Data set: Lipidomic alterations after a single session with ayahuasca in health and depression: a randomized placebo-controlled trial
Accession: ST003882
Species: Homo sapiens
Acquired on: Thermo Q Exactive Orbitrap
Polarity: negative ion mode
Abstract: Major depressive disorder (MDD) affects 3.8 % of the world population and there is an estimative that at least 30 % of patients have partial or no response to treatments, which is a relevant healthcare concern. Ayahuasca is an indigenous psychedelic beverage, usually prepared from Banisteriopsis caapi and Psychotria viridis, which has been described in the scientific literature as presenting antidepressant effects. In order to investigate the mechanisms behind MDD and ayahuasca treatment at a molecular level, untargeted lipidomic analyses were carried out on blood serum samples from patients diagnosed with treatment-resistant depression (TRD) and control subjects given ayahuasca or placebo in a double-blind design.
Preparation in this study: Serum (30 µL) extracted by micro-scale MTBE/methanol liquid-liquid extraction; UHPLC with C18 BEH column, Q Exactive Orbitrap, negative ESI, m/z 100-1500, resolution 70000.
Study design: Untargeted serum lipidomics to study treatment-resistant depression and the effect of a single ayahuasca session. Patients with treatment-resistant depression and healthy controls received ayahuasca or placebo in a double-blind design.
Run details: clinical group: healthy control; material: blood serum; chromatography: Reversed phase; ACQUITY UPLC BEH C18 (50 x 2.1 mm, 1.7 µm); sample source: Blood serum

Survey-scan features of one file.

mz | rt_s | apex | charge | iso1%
630.744 | 27 | 1.3e5 | - | -
413.824 | 27 | 8.9e4 | - | -
512.838 | 27 | 1.8e5 | - | -
125.900 | 27 | 1.5e5 | - | -
472.842 | 27 | 8.8e4 | - | -
625.840 | 27 | 8.4e4 | - | -
611.789 | 27 | 7.9e4 | - | -
249.150 | 27 | 7.8e4 | - | -
237.958 | 27 | 7.3e4 | - | -
168.999 | 27 | 6.6e4 | - | -
393.904 | 28 | 3.5e5 | - | -
376.944 | 28 | 1.9e5 | - | -
629.746 | 28 | 1.7e5 | - | -
315.936 | 28 | 1.3e5 | - | -
255.124 | 28 | 7.7e4 | - | -
341.196 | 28 | 6.6e4 | - | -
357.975 | 28 | 6.6e4 | - | -
192.959 | 28 | 6.1e4 | - | -
547.863 | 29 | 2.4e5 | 1 | 36
610.790 | 29 | 1.1e5 | - | -
392.851 | 29 | 9.3e4 | - | -
241.057 | 29 | 9.0e4 | - | -
489.248 | 29 | 7.8e4 | - | -
402.995 | 29 | 7.7e4 | - | -
116.080 | 29 | 6.7e4 | - | -
175.954 | 29 | 6.4e4 | - | -
407.936 | 29 | 6.2e4 | - | -
452.873 | 30 | 8.9e4 | - | -
436.858 | 30 | 1.1e5 | - | -
172.966 | 30 | 1.0e5 | - | -
470.828 | 30 | 1.0e5 | - | -
451.875 | 31 | 2.1e5 | - | -
230.935 | 31 | 1.4e5 | - | -
376.891 | 31 | 1.2e5 | - | -
529.852 | 31 | 1.0e5 | - | -
519.240 | 31 | 9.5e4 | - | -
453.872 | 31 | 6.4e4 | - | -
117.056 | 31 | 6.3e4 | - | -
136.017 | 31 | 6.2e4 | - | -
513.839 | 32 | 6.5e4 | - | -
188.898 | 32 | 2.5e5 | - | -
385.971 | 32 | 1.9e5 | - | -
433.955 | 32 | 1.6e5 | - | -
467.313 | 32 | 1.0e5 | - | -
842.591 | 32 | 7.1e4 | - | -
307.993 | 33 | 3.0e5 | - | -
689.712 | 33 | 7.8e4 | - | -
125.900 | 34 | 1.3e5 | - | -
410.817 | 34 | 6.6e4 | - | -
278.001 | 35 | 3.5e5 | - | -
546.259 | 35 | 1.6e5 | - | -
458.010 | 35 | 1.5e5 | - | -
356.977 | 35 | 1.2e5 | - | -
172.966 | 35 | 1.0e5 | - | -
394.904 | 35 | 8.0e4 | - | -
283.192 | 35 | 7.4e4 | - | -
130.992 | 35 | 2.2e5 | - | -
190.895 | 35 | 1.5e5 | - | -
469.284 | 36 | 2.2e5 | - | -
452.072 | 37 | 9.3e4 | - | -
534.821 | 37 | 8.6e4 | - | -
282.948 | 38 | 9.6e4 | - | -
142.012 | 38 | 6.2e4 | - | -
332.884 | 38 | 1.1e5 | - | -
654.808 | 38 | 9.3e4 | - | -
197.118 | 38 | 6.4e4 | - | -
116.080 | 38 | 6.4e4 | - | -
209.969 | 39 | 3.5e5 | - | -
494.828 | 39 | 1.5e5 | - | -
300.912 | 39 | 7.3e4 | - | -
194.940 | 40 | 7.6e4 | - | -
617.737 | 41 | 1.4e5 | 2 | 78
396.876 | 41 | 8.3e4 | - | -
240.945 | 41 | 7.7e4 | - | -
251.148 | 41 | 6.3e4 | - | -
113.061 | 41 | 6.1e4 | - | -
414.887 | 42 | 2.7e5 | - | -
474.854 | 42 | 2.0e5 | - | -
125.900 | 42 | 1.7e5 | - | -
478.934 | 42 | 7.2e4 | - | -
314.982 | 42 | 6.9e4 | - | -
147.963 | 42 | 6.5e4 | - | -
396.931 | 43 | 3.9e5 | - | -
336.964 | 43 | 3.1e5 | - | -
148.970 | 43 | 1.7e5 | - | -
418.913 | 43 | 1.4e5 | - | -
316.925 | 43 | 1.1e5 | - | -
144.028 | 43 | 8.5e4 | - | -
350.850 | 44 | 1.2e5 | - | -
285.207 | 44 | 9.1e4 | - | -
212.002 | 45 | 3.5e5 | - | -
188.986 | 45 | 3.3e5 | - | -
147.030 | 45 | 2.4e5 | - | -
386.715 | 45 | 2.2e5 | - | -
181.000 | 45 | 2.0e5 | - | -
254.982 | 45 | 1.4e5 | - | -
133.992 | 45 | 1.3e5 | - | -
217.072 | 45 | 1.2e5 | - | -
503.030 | 45 | 1.2e5 | - | -
175.061 | 45 | 1.0e5 | - | -
796.419 | 45 | 1.0e5 | - | -
301.166 | 45 | 8.8e4 | - | -
219.088 | 45 | 8.7e4 | - | -
155.108 | 45 | 7.5e4 | - | -
123.056 | 45 | 7.4e4 | - | -
139.007 | 45 | 7.2e4 | - | -
255.124 | 45 | 6.9e4 | - | -
150.887 | 46 | 4.1e5 | - | -
192.959 | 46 | 4.0e5 | - | -
282.971 | 46 | 3.8e5 | - | -
328.757 | 46 | 3.3e5 | - | -
169.834 | 46 | 3.3e5 | - | -
189.041 | 46 | 3.2e5 | - | -
191.020 | 46 | 3.2e5 | - | -
326.759 | 46 | 3.1e5 | - | -
136.892 | 46 | 2.9e5 | - | -
259.028 | 46 | 2.7e5 | - | -
132.954 | 46 | 2.5e5 | - | -
167.837 | 46 | 2.5e5 | - | -
425.053 | 46 | 2.5e5 | 1 | 39
560.591 | 46 | 2.4e5 | - | -
245.049 | 46 | 2.4e5 | - | -
136.863 | 46 | 2.3e5 | - | -
502.633 | 46 | 2.3e5 | - | -
444.674 | 46 | 2.2e5 | - | -
133.014 | 46 | 2.2e5 | - | -
245.103 | 46 | 2.2e5 | - | -
154.919 | 46 | 2.1e5 | - | -
384.718 | 46 | 2.0e5 | - | -
234.859 | 46 | 1.9e5 | - | -
272.795 | 46 | 1.9e5 | - | -
562.588 | 46 | 1.8e5 | - | -
281.974 | 46 | 1.7e5 | - | -
231.087 | 46 | 1.7e5 | - | -
500.635 | 46 | 1.7e5 | - | -
324.762 | 46 | 1.6e5 | - | -
182.930 | 46 | 1.6e5 | - | -
442.677 | 46 | 1.5e5 | - | -
171.832 | 46 | 1.4e5 | - | -
203.056 | 46 | 1.3e5 | - | -
236.856 | 46 | 1.3e5 | - | -
154.881 | 46 | 1.3e5 | - | -
558.594 | 46 | 1.3e5 | - | -
194.956 | 46 | 1.3e5 | - | -
562.997 | 46 | 1.2e5 | - | -
176.901 | 46 | 1.1e5 | - | -
174.987 | 46 | 1.1e5 | - | -
227.093 | 46 | 9.1e4 | - | -
203.092 | 46 | 8.6e4 | - | -
143.035 | 46 | 8.3e4 | - | -
241.145 | 46 | 8.3e4 | - | -
229.108 | 46 | 8.2e4 | - | -
131.061 | 46 | 7.9e4 | - | -
259.082 | 46 | 7.9e4 | - | -
794.422 | 46 | 7.8e4 | - | -
135.895 | 46 | 7.8e4 | - | -
255.160 | 46 | 7.6e4 | - | -
225.113 | 46 | 7.3e4 | - | -
327.254 | 46 | 6.8e4 | - | -
299.187 | 46 | 6.6e4 | - | -
287.114 | 46 | 6.6e4 | - | -
345.156 | 46 | 6.6e4 | - | -
258.916 | 46 | 3.2e5 | - | -
165.019 | 46 | 1.8e5 | - | -
227.129 | 46 | 1.7e5 | - | -
263.104 | 46 | 1.7e5 | - | -
202.997 | 46 | 1.7e5 | - | -
230.917 | 46 | 1.6e5 | - | -
198.976 | 46 | 1.5e5 | - | -
446.671 | 46 | 1.2e5 | - | -
367.158 | 46 | 1.1e5 | - | -
792.531 | 46 | 1.1e5 | - | -
229.145 | 46 | 8.4e4 | - | -
257.176 | 46 | 7.5e4 | - | -
137.036 | 46 | 6.3e4 | - | -
128.035 | 47 | 3.8e5 | - | -
336.893 | 47 | 3.3e5 | - | -
412.874 | 47 | 3.2e5 | - | -
368.883 | 47 | 2.2e5 | - | -
251.981 | 47 | 1.3e5 | - | -
171.066 | 47 | 1.2e5 | - | -
232.915 | 47 | 1.2e5 | - | -
372.886 | 47 | 1.1e5 | - | -
271.119 | 47 | 1.0e5 | - | -
357.007 | 47 | 6.7e4 | - | -
303.145 | 47 | 6.6e4 | - | -
330.956 | 48 | 3.3e5 | - | -
182.032 | 48 | 1.9e5 | - | -
406.936 | 48 | 1.6e5 | - | -
430.991 | 48 | 1.6e5 | - | -
290.884 | 48 | 1.5e5 | - | -
362.982 | 48 | 1.4e5 | - | -
390.843 | 48 | 8.8e4 | - | -
131.035 | 48 | 8.8e4 | - | -
312.920 | 48 | 8.5e4 | - | -
259.155 | 48 | 6.7e4 | - | -
141.011 | 49 | 3.9e5 | - | -
140.913 | 49 | 1.5e5 | - | -
267.124 | 49 | 1.2e5 | - | -
142.910 | 49 | 1.2e5 | - | -
